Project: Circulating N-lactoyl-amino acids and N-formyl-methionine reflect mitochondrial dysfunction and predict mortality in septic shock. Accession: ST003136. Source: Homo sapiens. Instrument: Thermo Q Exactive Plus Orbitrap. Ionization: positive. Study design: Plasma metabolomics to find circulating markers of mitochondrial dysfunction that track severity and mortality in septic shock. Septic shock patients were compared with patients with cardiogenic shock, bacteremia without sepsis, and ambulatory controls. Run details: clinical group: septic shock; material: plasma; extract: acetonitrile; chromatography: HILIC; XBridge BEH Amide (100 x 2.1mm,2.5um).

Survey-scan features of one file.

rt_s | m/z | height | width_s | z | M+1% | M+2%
84 | 115.050 | 4.8e5 | 5 | - | - | -
84 | 167.092 | 3.5e5 | 5 | - | - | -
84 | 151.110 | 3.4e5 | 5 | - | - | -
84 | 97.040 | 2.8e5 | 5 | - | - | -
84 | 125.071 | 1.7e5 | 8 | - | - | -
87 | 149.023 | 1.1e6 | 3 | - | - | -
87 | 279.159 | 3.4e5 | 7 | - | - | -
87 | 141.091 | 1.8e5 | 6 | - | - | -
87 | 122.060 | 1.6e5 | 6 | - | - | -
88 | 81.070 | 1.2e6 | 6 | 1 | 8 | -
88 | 581.239 | 1.1e6 | 5 | 1 | 44 | -
88 | 88.076 | 8.3e5 | 6 | - | - | -
88 | 299.139 | 8.3e5 | 3 | - | - | -
88 | 110.060 | 6.8e5 | 7 | - | - | -
88 | 172.133 | 5.7e5 | 5 | - | - | -
88 | 93.070 | 4.2e5 | 5 | - | - | -
88 | 130.086 | 4.0e5 | 5 | - | - | -
88 | 647.234 | 3.8e5 | 3 | - | - | -
88 | 180.102 | 3.7e5 | 7 | - | - | -
88 | 315.134 | 3.7e5 | 5 | - | - | -
88 | 283.107 | 3.2e5 | 5 | - | - | -
88 | 118.065 | 3.0e5 | 6 | - | - | -
88 | 83.085 | 2.8e5 | 6 | - | - | -
88 | 368.104 | 2.6e5 | 6 | - | - | -
88 | 136.076 | 2.6e5 | 8 | - | - | -
88 | 284.116 | 2.5e5 | 7 | - | - | -
88 | 155.107 | 2.1e5 | 8 | - | - | -
88 | 595.492 | 1.9e5 | 9 | - | - | -
88 | 108.044 | 1.8e5 | 5 | - | - | -
88 | 128.107 | 1.8e5 | 12 | - | - | -
88 | 391.284 | 1.7e5 | 7 | - | - | -
88 | 169.122 | 1.4e5 | 3 | - | - | -
88 | 86.096 | 1.2e5 | 14 | - | - | -
88 | 167.143 | 8.4e4 | 6 | - | - | -
88 | 116.107 | 7.9e4 | 13 | - | - | -
89 | 559.260 | 1.1e6 | 6 | 1 | 47 | -
89 | 790.574 | 1.1e6 | 6 | 1 | 65 | -
89 | 273.054 | 9.1e5 | 5 | - | - | -
89 | 328.111 | 7.2e5 | 7 | - | - | -
89 | 816.589 | 5.5e5 | 6 | 1 | 51 | -
89 | 448.363 | 4.5e5 | 5 | - | - | -
89 | 87.173 | 4.3e5 | 3 | - | - | -
89 | 478.262 | 4.2e5 | 6 | - | - | -
89 | 149.071 | 4.1e5 | 6 | - | - | -
89 | 830.567 | 3.7e5 | 5 | - | - | -
89 | 168.102 | 2.7e5 | 6 | - | - | -
89 | 846.636 | 2.7e5 | 5 | - | - | -
89 | 860.615 | 2.6e5 | 7 | - | - | -
89 | 404.336 | 2.3e5 | 5 | - | - | -
89 | 183.149 | 2.2e5 | 6 | - | - | -
89 | 279.064 | 2.1e5 | 8 | - | - | -
89 | 874.666 | 2.0e5 | 7 | - | - | -
89 | 858.599 | 2.0e5 | 6 | - | - | -
89 | 631.778 | 1.8e5 | 7 | - | - | -
89 | 205.097 | 1.6e5 | 7 | - | - | -
89 | 844.619 | 1.5e5 | 6 | - | - | -
89 | 122.096 | 1.4e5 | 7 | - | - | -
89 | 93.021 | 8.8e4 | 7 | - | - | -
90 | 149.117 | 9.7e5 | 7 | - | - | -
90 | 262.038 | 8.4e5 | 7 | - | - | -
90 | 89.841 | 7.8e5 | 6 | - | - | -
90 | 363.216 | 7.5e5 | 6 | - | - | -
90 | 89.617 | 7.1e5 | 5 | - | - | -
90 | 575.255 | 6.3e5 | 6 | - | - | -
90 | 88.288 | 6.3e5 | 6 | - | - | -
90 | 251.185 | 6.2e5 | 6 | - | - | -
90 | 848.652 | 4.7e5 | 7 | 1 | 56 | -
90 | 492.389 | 4.3e5 | 5 | - | - | -
90 | 102.091 | 4.3e5 | 113 | - | - | -
90 | 84.507 | 4.0e5 | 3 | - | - | -
90 | 89.952 | 4.0e5 | 5 | - | - | -
90 | 804.552 | 3.7e5 | 7 | - | - | -
90 | 850.666 | 3.3e5 | 12 | - | - | -
90 | 89.728 | 3.2e5 | 6 | - | - | -
90 | 325.248 | 3.2e5 | 5 | - | - | -
90 | 676.139 | 3.1e5 | 8 | 3 | 66 | -
90 | 88.399 | 3.0e5 | 5 | - | - | -
90 | 227.164 | 2.9e5 | 8 | - | - | -
90 | 774.542 | 2.8e5 | 6 | - | - | -
90 | 85.173 | 2.5e5 | 5 | - | - | -
90 | 182.081 | 2.5e5 | 8 | - | - | -
90 | 661.129 | 2.2e5 | 6 | - | - | -
90 | 876.682 | 2.2e5 | 12 | - | - | -
90 | 862.629 | 2.1e5 | 8 | - | - | -
90 | 764.556 | 1.7e5 | 5 | - | - | -
90 | 670.471 | 1.3e5 | 7 | - | - | -
90 | 155.143 | 1.0e5 | 5 | - | - | -
91 | 750.543 | 6.3e5 | 7 | 1 | 36 | -
91 | 536.415 | 3.0e5 | 5 | - | - | -
91 | 776.558 | 2.9e5 | 6 | - | - | -
91 | 690.479 | 2.7e5 | 7 | 3 | 113 | -
91 | 646.454 | 2.2e5 | 5 | - | - | -
91 | 87.060 | 2.1e5 | 7 | - | - | -
91 | 748.525 | 1.7e5 | 6 | - | - | -
91 | 86.726 | 1.6e5 | 6 | - | - | -
91 | 134.063 | 1.3e5 | 5 | - | - | -
91 | 88.511 | 8.5e4 | 6 | - | - | -
93 | 796.583 | 1.1e6 | 7 | 1 | 46 | -
93 | 84.619 | 1.1e6 | 5 | - | - | -
93 | 98.984 | 6.7e5 | 6 | - | - | -
93 | 770.566 | 4.8e5 | 7 | 1 | 69 | -
93 | 752.558 | 4.8e5 | 8 | 1 | 53 | -
93 | 705.491 | 4.7e5 | 5 | - | - | -
93 | 176.107 | 4.4e5 | 6 | - | - | -
93 | 211.144 | 4.2e5 | 10 | - | - | -
93 | 86.096 | 4.0e5 | 12 | - | - | -
93 | 754.538 | 3.4e5 | 8 | 1 | 50 | -
93 | 724.527 | 3.1e5 | 9 | 1 | 56 | -
93 | 246.079 | 2.8e5 | 7 | - | - | -
93 | 90.289 | 2.8e5 | 7 | - | - | -
93 | 800.613 | 2.5e5 | 8 | - | - | -
93 | 84.059 | 2.3e5 | 5 | - | - | -
93 | 117.070 | 2.1e5 | 6 | - | - | -
93 | 878.697 | 1.9e5 | 13 | - | - | -
93 | 90.063 | 1.7e5 | 9 | - | - | -
93 | 341.211 | 1.5e5 | 6 | - | - | -
93 | 822.597 | 1.4e5 | 6 | - | - | -
93 | 209.154 | 1.4e5 | 12 | - | - | -
93 | 90.400 | 1.3e5 | 6 | - | - | -
93 | 82.506 | 1.3e5 | 6 | - | - | -
94 | 768.552 | 9.6e5 | 7 | 1 | 60 | -
94 | 125.000 | 7.1e5 | 6 | - | - | -
94 | 624.446 | 6.3e5 | 7 | 1 | 51 | -
94 | 766.537 | 4.6e5 | 7 | 1 | 48 | -
94 | 764.523 | 3.9e5 | 7 | - | - | -
94 | 716.558 | 3.9e5 | 7 | - | - | -
94 | 81.045 | 3.5e5 | 9 | - | - | -
94 | 740.523 | 3.4e5 | 7 | - | - | -
94 | 189.639 | 2.8e5 | 8 | - | - | -
94 | 90.091 | 2.5e5 | 10 | - | - | -
94 | 111.117 | 2.4e5 | 5 | - | - | -
94 | 719.831 | 2.2e5 | 5 | - | - | -
94 | 728.557 | 2.1e5 | 6 | - | - | -
94 | 111.043 | 2.0e5 | 6 | - | - | -
94 | 705.155 | 2.0e5 | 5 | - | - | -
94 | 78.953 | 1.3e5 | 5 | - | - | -
94 | 85.841 | 1.2e5 | 5 | - | - | -
95 | 718.573 | 7.5e5 | 7 | 1 | 49 | -
95 | 742.537 | 7.2e5 | 6 | 1 | 60 | -
95 | 196.144 | 6.2e5 | 6 | - | - | -
95 | 193.143 | 4.6e5 | 5 | - | - | -
95 | 135.101 | 4.1e5 | 15 | - | - | -
95 | 81.393 | 4.0e5 | 7 | - | - | -
95 | 130.065 | 3.3e5 | 15 | - | - | -
95 | 704.523 | 2.9e5 | 5 | - | - | -
95 | 115.075 | 2.7e5 | 7 | - | - | -
95 | 84.731 | 2.6e5 | 7 | - | - | -
95 | 334.119 | 2.6e5 | 6 | - | - | -
95 | 816.621 | 2.1e5 | 9 | - | - | -
95 | 81.504 | 1.7e5 | 5 | - | - | -
95 | 170.056 | 1.5e5 | 12 | - | - | -
96 | 706.537 | 1.0e6 | 7 | 1 | 47 | -
96 | 211.082 | 8.3e5 | 5 | - | - | -
96 | 98.984 | 5.9e5 | 6 | - | - | -
96 | 716.522 | 4.3e5 | 6 | - | - | -
96 | 798.563 | 3.7e5 | 6 | - | - | -
96 | 720.552 | 3.6e5 | 7 | - | - | -
96 | 426.194 | 3.2e5 | 6 | - | - | -
96 | 718.537 | 3.1e5 | 5 | - | - | -
96 | 153.127 | 2.9e5 | 7 | - | - | -
96 | 177.112 | 2.8e5 | 3 | - | - | -
96 | 442.074 | 2.8e5 | 6 | - | - | -
96 | 194.138 | 2.8e5 | 5 | - | - | -
96 | 87.622 | 2.6e5 | 8 | - | - | -
96 | 72.081 | 2.1e5 | 68 | - | - | -
96 | 143.107 | 2.0e5 | 5 | - | - | -
96 | 81.617 | 1.8e5 | 7 | - | - | -
96 | 167.107 | 1.6e5 | 14 | - | - | -
96 | 87.734 | 1.4e5 | 7 | - | - | -
97 | 675.271 | 1.1e6 | 5 | 1 | 41 | -
97 | 188.066 | 1.1e6 | 5 | - | - | -
97 | 197.128 | 1.0e6 | 7 | - | - | -
97 | 776.579 | 9.1e5 | 5 | 1 | 35 | -
97 | 445.367 | 6.5e5 | 5 | 1 | 32 | -
97 | 319.190 | 5.9e5 | 5 | - | - | -
97 | 234.112 | 5.1e5 | 6 | - | - | -
97 | 256.300 | 4.9e5 | 6 | - | - | -
97 | 650.438 | 4.8e5 | 5 | - | - | -
97 | 550.340 | 4.4e5 | 6 | - | - | -
97 | 149.023 | 4.2e5 | 26 | - | - | -
97 | 300.290 | 3.6e5 | 5 | - | - | -
97 | 304.300 | 3.2e5 | 6 | - | - | -
97 | 394.107 | 2.8e5 | 3 | - | - | -
97 | 237.148 | 2.8e5 | 5 | - | - | -
97 | 300.076 | 2.5e5 | 5 | - | - | -
97 | 521.420 | 2.5e5 | 5 | - | - | -
97 | 223.169 | 2.2e5 | 7 | - | - | -
97 | 368.425 | 2.2e5 | 6 | - | - | -
97 | 428.210 | 2.0e5 | 5 | - | - | -
97 | 466.202 | 1.9e5 | 12 | - | - | -
97 | 326.042 | 1.9e5 | 6 | - | - | -
97 | 515.315 | 1.8e5 | 9 | - | - | -
97 | 279.159 | 1.8e5 | 6 | - | - | -
97 | 155.118 | 1.7e5 | 5 | - | - | -
97 | 581.292 | 1.6e5 | 6 | - | - | -
97 | 325.222 | 1.6e5 | 5 | - | - | -
97 | 117.091 | 1.5e5 | 21 | - | - | -
97 | 807.636 | 1.2e5 | 5 | - | - | -
97 | 615.244 | 1.0e5 | 9 | - | - | -
98 | 360.126 | 1.1e6 | 5 | - | - | -
98 | 199.108 | 8.9e5 | 9 | - | - | -
98 | 689.559 | 7.7e5 | 6 | - | - | -
98 | 428.374 | 7.6e5 | 5 | - | - | -
98 | 136.076 | 7.5e5 | 8 | - | - | -
98 | 429.373 | 7.1e5 | 6 | 1 | 33 | -
98 | 691.266 | 6.3e5 | 6 | 1 | 52 | -
98 | 785.648 | 6.3e5 | 7 | 1 | 70 | -
98 | 366.103 | 6.0e5 | 12 | 1 | 18 | 40
98 | 396.311 | 5.5e5 | 5 | - | - | -
98 | 809.650 | 5.2e5 | 6 | 1 | 50 | -
98 | 640.440 | 5.0e5 | 5 | - | - | -
98 | 402.270 | 4.7e5 | 6 | - | - | -
98 | 78.173 | 4.5e5 | 6 | - | - | -
98 | 621.399 | 4.5e5 | 5 | 1 | 56 | -
98 | 446.296 | 4.4e5 | 6 | - | - | -
98 | 324.045 | 4.4e5 | 8 | - | - | -
98 | 192.102 | 4.2e5 | 5 | - | - | -
98 | 360.101 | 4.2e5 | 7 | - | - | -
98 | 322.030 | 4.2e5 | 6 | - | - | -
98 | 312.043 | 4.1e5 | 6 | - | - | -
98 | 673.527 | 4.0e5 | 5 | - | - | -
98 | 757.621 | 3.5e5 | 7 | - | - | -
98 | 904.590 | 3.0e5 | 5 | 1 | 46 | -
98 | 77.949 | 2.8e5 | 5 | - | - | -
98 | 236.071 | 2.8e5 | 5 | - | - | -
98 | 639.409 | 2.5e5 | 6 | - | - | -
98 | 358.243 | 2.5e5 | 6 | - | - | -
98 | 198.031 | 2.5e5 | 6 | - | - | -
98 | 656.436 | 2.4e5 | 8 | - | - | -
98 | 430.243 | 2.4e5 | 6 | - | - | -
98 | 627.534 | 2.2e5 | 6 | - | - | -
98 | 783.636 | 2.1e5 | 5 | - | - | -
98 | 727.574 | 2.0e5 | 5 | - | - | -
98 | 490.322 | 1.9e5 | 5 | - | - | -
98 | 78.285 | 1.8e5 | 6 | - | - | -
98 | 623.412 | 1.7e5 | 5 | - | - | -
98 | 654.420 | 1.6e5 | 9 | - | - | -
98 | 169.005 | 1.6e5 | 6 | - | - | -
98 | 150.091 | 1.6e5 | 7 | - | - | -
98 | 85.028 | 1.6e5 | 6 | - | - | -
98 | 799.668 | 1.4e5 | 11 | - | - | -
98 | 239.164 | 1.4e5 | 19 | - | - | -
98 | 619.383 | 1.3e5 | 15 | - | - | -
98 | 519.404 | 1.2e5 | 9 | - | - | -
98 | 152.026 | 1.2e5 | 6 | - | - | -
98 | 205.122 | 1.1e5 | 9 | - | - | -
100 | 372.311 | 1.1e6 | 6 | 1 | 21 | -
100 | 134.096 | 8.0e5 | 6 | - | - | -
100 | 575.373 | 5.1e5 | 6 | - | - | -
100 | 499.320 | 4.3e5 | 5 | - | - | -
100 | 316.111 | 4.0e5 | 12 | - | - | -
100 | 999.600 | 2.8e5 | 4 | - | - | -
100 | 415.196 | 2.6e5 | 6 | - | - | -
100 | 267.180 | 2.3e5 | 11 | - | - | -
100 | 157.083 | 2.0e5 | 9 | - | - | -
100 | 394.295 | 1.9e5 | 6 | - | - | -
100 | 122.096 | 1.5e5 | 8 | - | - | -
100 | 818.637 | 1.3e5 | 13 | - | - | -
100 | 221.153 | 1.1e5 | 30 | - | - | -
100 | 408.311 | 9.9e4 | 5 | - | - | -
100 | 81.053 | 9.5e4 | 11 | - | - | -
101 | 365.232 | 7.0e5 | 13 | 1 | 24 | -
101 | 179.128 | 3.7e5 | 13 | - | - | -
101 | 300.134 | 2.6e5 | 32 | - | - | -
101 | 480.344 | 2.5e5 | 5 | - | - | -
101 | 330.246 | 1.5e5 | 6 | - | - | -
101 | 550.387 | 1.5e5 | 5 | - | - | -
101 | 152.128 | 1.4e5 | 8 | - | - | -
101 | 227.139 | 1.3e5 | 13 | - | - | -
101 | 331.248 | 9.4e4 | 6 | - | - | -
101 | 124.043 | 9.2e4 | 7 | - | - | -
102 | 358.295 | 1.0e6 | 5 | - | - | -
102 | 203.055 | 9.3e5 | 17 | - | - | -
102 | 138.055 | 8.9e5 | 13 | - | - | -
102 | 568.340 | 3.1e5 | 4 | - | - | -
102 | 268.100 | 2.8e5 | 5 | - | - | -
102 | 461.362 | 2.7e5 | 7 | - | - | -
102 | 392.279 | 2.5e5 | 6 | - | - | -
102 | 313.143 | 2.2e5 | 225 | - | - | -
102 | 192.105 | 1.9e5 | 12 | - | - | -
102 | 128.107 | 1.8e5 | 13 | - | - | -
102 | 479.276 | 1.8e5 | 5 | - | - | -
102 | 141.102 | 1.8e5 | 11 | - | - | -
102 | 330.150 | 1.7e5 | 5 | - | - | -
102 | 672.431 | 1.5e5 | 5 | - | - | -
102 | 158.117 | 1.3e5 | 10 | - | - | -
102 | 488.152 | 1.1e5 | 7 | - | - | -
102 | 759.259 | 9.9e4 | 5 | - | - | -
102 | 154.082 | 9.3e4 | 11 | - | - | -
102 | 154.086 | 7.1e4 | 13 | - | - | -
103 | 346.067 | 9.3e5 | 6 | 1 | 12 | -
103 | 285.123 | 6.5e5 | 29 | 1 | 21 | -
103 | 356.279 | 5.8e5 | 5 | - | - | -
103 | 546.355 | 4.4e5 | 5 | - | - | -
103 | 443.352 | 3.5e5 | 7 | 1 | 26 | -
103 | 510.355 | 2.9e5 | 5 | - | - | -
103 | 514.264 | 1.7e5 | 5 | - | - | -
103 | 183.113 | 1.6e5 | 10 | - | - | -
103 | 156.102 | 1.5e5 | 15 | - | - | -
103 | 637.394 | 1.3e5 | 8 | - | - | -
103 | 844.653 | 1.1e5 | 14 | - | - | -
103 | 447.311 | 1.1e5 | 5 | - | - | -
103 | 465.357 | 9.8e4 | 6 | - | - | -
103 | 244.052 | 6.6e4 | 36 | - | - | -
104 | 302.215 | 9.1e5 | 6 | 1 | 20 | -
104 | 178.086 | 7.1e5 | 5 | - | - | -
104 | 533.174 | 5.5e5 | 5 | - | - | -
104 | 508.376 | 3.6e5 | 5 | - | - | -
104 | 117.070 | 3.3e5 | 5 | - | - | -
104 | 482.323 | 3.2e5 | 5 | - | - | -
104 | 233.132 | 3.1e5 | 6 | - | - | -
104 | 366.264 | 2.4e5 | 5 | - | - | -
104 | 166.050 | 1.5e5 | 10 | - | - | -
104 | 105.070 | 1.3e5 | 25 | - | - | -
104 | 655.404 | 1.0e5 | 10 | - | - | -
105 | 308.164 | 9.0e5 | 6 | 1 | 24 | -
105 | 501.223 | 6.7e5 | 6 | 1 | 29 | -
105 | 494.324 | 3.1e5 | 6 | - | - | -
105 | 480.308 | 2.7e5 | 6 | - | - | -
105 | 484.196 | 2.2e5 | 5 | - | - | -
105 | 502.292 | 1.5e5 | 5 | - | - | -
105 | 250.159 | 1.1e5 | 5 | - | - | -
105 | 93.021 | 6.4e4 | 11 | - | - | -
107 | 201.044 | 2.6e5 | 11 | - | - | -
107 | 482.360 | 1.9e5 | 5 | - | - | -
107 | 478.292 | 1.3e5 | 6 | - | - | -
107 | 132.102 | 1.2e5 | 15 | - | - | -
107 | 900.800 | 8.9e4 | 25 | - | - | -
108 | 153.078 | 9.4e5 | 13 | - | - | -
108 | 195.113 | 4.8e5 | 11 | - | - | -
108 | 330.264 | 3.4e5 | 7 | - | - | -
108 | 115.039 | 2.2e5 | 18 | - | - | -
108 | 341.251 | 6.2e4 | 5 | - | - | -
109 | 185.044 | 9.9e5 | 17 | 1 | 10 | -
109 | 139.003 | 8.5e5 | 15 | - | - | -
109 | 111.008 | 5.0e5 | 15 | - | - | -
109 | 218.092 | 2.5e5 | 12 | - | - | -
109 | 129.018 | 9.8e4 | 18 | - | - | -
109 | 97.040 | 9.5e4 | 91 | - | - | -
109 | 204.058 | 9.3e4 | 13 | - | - | -
109 | 238.051 | 8.7e4 | 10 | - | - | -
109 | 414.321 | 7.8e4 | 5 | - | - | -
109 | 454.293 | 7.4e4 | 6 | - | - | -
110 | 203.091 | 9.5e5 | 17 | 1 | 11 | -
110 | 266.123 | 9.1e5 | 17 | 1 | 11 | -
110 | 144.102 | 5.7e5 | 11 | - | - | -
110 | 398.326 | 3.7e5 | 7 | 1 | 24 | -
110 | 146.060 | 3.6e5 | 11 | - | - | -
110 | 466.278 | 2.4e5 | 10 | 1 | 37 | -
110 | 999.600 | 1.6e5 | 6 | - | - | -
110 | 167.094 | 1.3e5 | 10 | - | - | -
110 | 502.310 | 1.1e5 | 7 | - | - | -
110 | 212.074 | 9.6e4 | 8 | - | - | -
110 | 484.300 | 8.3e4 | 16 | - | - | -
110 | 145.076 | 7.7e4 | 13 | - | - | -
111 | 392.091 | 6.1e5 | 11 | - | - | -
111 | 346.156 | 5.3e5 | 11 | 1 | 21 | -
111 | 175.060 | 4.6e5 | 18 | - | - | -
111 | 499.320 | 2.8e5 | 18 | 1 | 25 | -
111 | 298.155 | 1.8e5 | 10 | - | - | -
111 | 538.260 | 1.2e5 | 22 | - | - | -
111 | 576.376 | 7.7e4 | 5 | - | - | -
111 | 876.799 | 7.5e4 | 32 | - | - | -
111 | 394.295 | 7.4e4 | 6 | - | - | -
111 | 331.248 | 7.0e4 | 7 | - | - | -
111 | 88.039 | 6.8e4 | 12 | - | - | -
111 | 484.288 | 6.6e4 | 7 | - | - | -
111 | 155.107 | 6.5e4 | 8 | - | - | -
113 | 192.159 | 9.8e5 | 12 | 1 | 10 | -
113 | 370.295 | 7.3e5 | 10 | 1 | 21 | -
113 | 522.286 | 5.2e5 | 16 | 1 | 30 | -
113 | 372.310 | 3.7e5 | 7 | 1 | 23 | -
113 | 358.295 | 3.0e5 | 11 | - | - | -
113 | 169.097 | 2.6e5 | 11 | - | - | -
113 | 115.050 | 2.3e5 | 10 | - | - | -
113 | 287.053 | 2.1e5 | 18 | - | - | -
113 | 349.139 | 2.0e5 | 17 | - | - | -
113 | 149.071 | 1.6e5 | 12 | - | - | -
113 | 125.004 | 1.3e5 | 14 | - | - | -
113 | 70.029 | 1.2e5 | 12 | - | - | -
113 | 330.246 | 1.1e5 | 8 | - | - | -
113 | 333.075 | 9.0e4 | 7 | - | - | -
113 | 330.150 | 8.5e4 | 6 | - | - | -
113 | 392.278 | 8.4e4 | 5 | - | - | -
113 | 259.190 | 8.3e4 | 29 | - | - | -
113 | 283.026 | 8.1e4 | 10 | - | - | -
113 | 253.133 | 7.1e4 | 35 | - | - | -
113 | 479.275 | 6.9e4 | 5 | - | - | -
114 | 265.178 | 1.1e6 | 11 | - | - | -
114 | 246.068 | 6.7e5 | 12 | - | - | -
114 | 227.059 | 3.7e5 | 12 | - | - | -
114 | 213.098 | 2.3e5 | 12 | - | - | -
114 | 303.123 | 1.9e5 | 12 | - | - | -
114 | 129.066 | 1.7e5 | 11 | - | - | -
114 | 225.999 | 1.3e5 | 12 | - | - | -
114 | 87.055 | 1.2e5 | 13 | - | - | -
114 | 874.785 | 1.0e5 | 29 | 1 | 62 | -
114 | 127.086 | 7.2e4 | 11 | - | - | -
114 | 375.216 | 6.7e4 | 24 | - | - | -
115 | 267.052 | 6.3e5 | 11 | - | - | -
